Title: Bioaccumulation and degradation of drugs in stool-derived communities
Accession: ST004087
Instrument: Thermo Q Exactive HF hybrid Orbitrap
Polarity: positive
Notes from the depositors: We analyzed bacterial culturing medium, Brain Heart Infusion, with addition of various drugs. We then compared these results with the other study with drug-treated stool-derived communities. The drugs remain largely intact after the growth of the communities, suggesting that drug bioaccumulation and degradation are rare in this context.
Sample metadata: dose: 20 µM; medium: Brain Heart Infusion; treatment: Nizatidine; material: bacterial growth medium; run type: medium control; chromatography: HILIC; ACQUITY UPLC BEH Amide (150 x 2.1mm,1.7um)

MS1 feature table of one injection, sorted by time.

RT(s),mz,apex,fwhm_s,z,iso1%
170,408.2343,1.1e6,2,-,-
170,365.2184,1.0e6,3,-,-
170,254.1501,7.2e5,2,-,-
170,388.2191,7.1e5,4,-,-
170,488.3077,5.9e5,6,-,-
170,99.3035,5.7e5,3,-,-
170,99.3054,5.0e5,2,-,-
171,326.1824,4.3e6,2,1,17
171,274.2125,3.4e6,2,-,-
171,204.0981,2.9e6,2,-,-
171,713.4194,2.7e6,3,1,32
171,131.1292,2.2e6,2,-,-
171,458.2244,2.1e6,3,1,21
171,212.1394,1.9e6,2,-,-
171,649.8635,8.0e5,2,2,67
171,391.1825,7.0e5,5,-,-
171,458.2975,5.3e5,5,-,-
171,272.1241,5.1e5,2,-,-
171,396.2467,3.8e5,2,-,-
171,182.9852,3.7e5,4,-,-
171,170.0925,4.7e6,2,-,-
171,290.1348,4.4e6,2,1,12
171,341.2184,3.0e6,2,1,16
171,454.3027,3.0e6,3,1,27
171,315.1663,2.6e6,2,-,-
171,723.3652,2.3e6,2,3,134
171,227.6549,2.1e6,2,2,23
171,403.2303,1.8e6,9,-,-
171,213.1711,1.5e6,2,-,-
171,343.2343,1.5e6,4,-,-
171,511.2506,1.3e6,4,-,-
171,211.1078,1.3e6,2,-,-
171,533.2671,8.9e5,2,2,62
171,372.1879,7.5e5,4,-,-
171,164.1289,7.4e5,2,-,-
171,137.6100,7.3e5,2,-,-
171,131.3328,7.1e5,2,-,-
171,355.7138,6.4e5,2,-,-
171,596.3770,6.2e5,2,-,-
171,427.2304,6.2e5,4,-,-
171,172.1207,5.6e5,3,-,-
171,131.3358,5.1e5,3,-,-
171,264.1687,4.8e5,3,-,-
171,582.2886,4.8e5,2,-,-
171,189.1235,4.5e5,6,-,-
172,334.1610,4.5e6,2,1,13
172,252.1079,3.6e6,6,1,9
172,387.1876,2.1e6,2,1,15
172,519.2927,1.4e6,2,-,-
172,502.2990,1.3e6,3,-,-
172,319.1501,1.2e6,2,-,-
172,351.2030,1.1e6,3,-,-
172,679.6847,1.1e6,2,3,97
172,428.2143,1.0e6,4,-,-
172,434.2246,6.3e5,2,-,-
172,507.2694,6.2e5,2,-,-
172,488.2838,5.9e5,3,-,-
172,157.1336,5.7e5,2,-,-
172,251.6529,5.5e5,2,-,-
172,405.7818,5.0e5,2,-,-
172,452.2506,3.8e5,4,-,-
172,428.2619,2.9e6,2,-,-
172,463.2039,2.3e6,3,1,16
172,442.7479,2.2e6,2,2,63
172,443.2182,2.0e6,2,2,45
172,348.0707,1.9e6,2,-,-
172,234.0973,1.8e6,6,-,-
172,278.1349,1.4e6,3,-,-
172,450.2572,1.3e6,4,-,-
172,358.1721,1.1e6,3,-,-
172,288.2279,1.0e6,2,-,-
172,409.2202,9.8e5,4,-,-
172,381.2136,8.9e5,3,-,-
172,287.1172,7.9e5,2,-,-
172,214.6345,7.9e5,2,-,-
172,757.3752,6.3e5,2,-,-
172,325.1129,6.1e5,2,-,-
172,268.1656,5.4e5,3,-,-
172,529.3348,5.4e5,2,-,-
172,303.1743,5.3e5,2,-,-
172,332.1457,4.6e5,5,-,-
172,103.1233,4.6e5,2,-,-
172,423.2229,4.1e5,3,-,-
172,501.1939,4.1e5,2,-,-
172,411.2351,3.5e5,2,-,-
172,405.1982,4.4e6,2,1,16
172,416.2141,3.4e6,2,1,18
172,661.3316,3.0e6,2,3,128
172,600.2991,2.7e6,2,1,30
172,418.2662,2.3e6,3,1,18
172,724.3156,1.7e6,2,1,26
172,398.2037,1.3e6,2,-,-
172,444.2816,1.1e6,4,-,-
172,365.1056,1.1e6,2,-,-
172,559.2725,1.0e6,2,-,-
172,403.1825,9.0e5,3,-,-
172,318.1299,7.3e5,4,-,-
172,352.7267,6.9e5,2,-,-
172,300.1668,6.8e5,3,-,-
172,485.2352,6.5e5,4,-,-
172,373.1835,5.4e5,3,-,-
172,402.1986,4.2e5,4,-,-
172,586.2832,4.2e5,4,-,-
173,414.2715,3.4e6,2,1,23
173,373.2447,2.9e6,3,-,-
173,375.2354,2.9e6,3,1,15
173,443.7429,2.8e6,3,2,55
173,187.1260,1.9e6,2,2,17
173,294.1674,1.9e6,2,-,-
173,147.5874,1.2e6,2,-,-
173,435.2087,1.2e6,3,-,-
173,617.6511,1.2e6,3,3,102
173,198.0875,1.1e6,3,-,-
173,267.1012,9.6e5,3,-,-
173,174.1602,7.3e5,3,-,-
173,250.1657,7.2e5,3,-,-
173,349.1905,5.6e5,2,-,-
173,414.2105,5.0e5,2,-,-
173,422.7358,4.7e5,2,-,-
173,515.3186,4.0e5,2,-,-
173,369.2499,4.2e6,2,1,17
173,357.2498,4.1e6,2,1,17
173,179.1285,4.0e6,2,2,23
173,375.2237,3.5e6,3,-,-
173,185.1285,3.5e6,3,2,19
173,360.6875,2.7e6,3,2,35
173,400.2555,1.5e6,2,-,-
173,416.2619,1.3e6,5,-,-
173,111.5591,1.2e6,2,-,-
173,384.1879,1.1e6,5,-,-
173,425.7246,1.0e6,2,2,69
173,589.2829,1.0e6,2,-,-
173,111.5616,8.7e5,2,-,-
173,318.6771,6.6e5,2,-,-
173,460.2755,6.3e5,2,-,-
173,626.3874,5.7e5,2,-,-
173,68.5461,5.5e5,2,-,-
173,421.1926,5.4e5,3,-,-
173,432.2818,5.3e5,4,-,-
173,224.6230,4.8e5,3,-,-
173,224.1396,4.7e5,5,-,-
173,278.6761,4.4e5,2,-,-
173,318.2025,4.1e5,4,-,-
173,486.2921,4.0e5,3,-,-
173,247.1784,3.9e5,2,-,-
174,205.0820,4.5e6,4,1,9
174,679.3528,4.0e6,2,1,37
174,331.2090,3.7e6,2,-,-
174,549.3036,3.7e6,2,1,30
174,180.0867,2.4e6,2,-,-
174,422.2503,2.3e6,2,1,18
174,402.2462,2.2e6,3,1,20
174,348.1404,2.1e6,2,-,-
174,345.1770,2.1e6,2,-,-
174,388.2559,1.3e6,7,-,-
174,546.2406,1.1e6,4,1,34
174,462.2199,9.9e5,5,1,23
174,413.7629,9.7e5,2,-,-
174,225.1235,9.4e5,2,-,-
174,412.2185,9.4e5,2,-,-
174,521.2768,8.4e5,3,-,-
174,476.1613,7.3e5,2,-,-
174,764.3650,6.7e5,2,-,-
174,489.2305,6.6e5,4,-,-
174,61.5447,5.9e5,2,-,-
174,612.3724,5.4e5,3,-,-
174,499.2995,5.3e5,5,-,-
174,474.2675,5.1e5,5,-,-
174,548.2937,4.8e5,2,-,-
174,621.8190,4.7e5,2,2,76
174,547.2910,4.5e5,2,-,-
174,61.5457,4.4e5,2,-,-
174,223.0748,4.0e5,3,-,-
174,608.2956,3.6e5,2,-,-
174,355.2343,3.6e5,2,-,-
174,338.1825,3.4e6,2,1,18
174,382.6863,2.3e6,2,2,45
174,275.1552,2.0e6,2,-,-
174,201.0871,1.8e6,2,-,-
174,312.1671,1.5e6,2,-,-
174,472.2900,1.4e6,4,-,-
174,188.1394,8.4e5,2,-,-
174,455.2253,8.1e5,4,1,40
174,802.4462,7.9e5,2,1,41
174,489.2765,7.3e5,2,2,79
174,504.2487,6.9e5,2,-,-
174,257.1609,6.8e5,2,-,-
174,323.1450,6.6e5,4,-,-
174,386.2038,6.4e5,2,-,-
174,275.1353,5.5e5,2,-,-
174,263.6346,5.0e5,3,-,-
174,401.1781,4.9e5,2,-,-
174,646.6620,3.5e6,2,3,113
174,178.0711,3.4e6,3,-,-
174,328.1062,3.3e6,2,-,-
174,373.1720,3.1e6,2,1,14
174,74.0241,2.8e6,2,-,-
174,163.0714,2.8e6,2,-,-
174,631.2761,1.4e6,2,1,36
174,485.7720,1.2e6,2,2,39
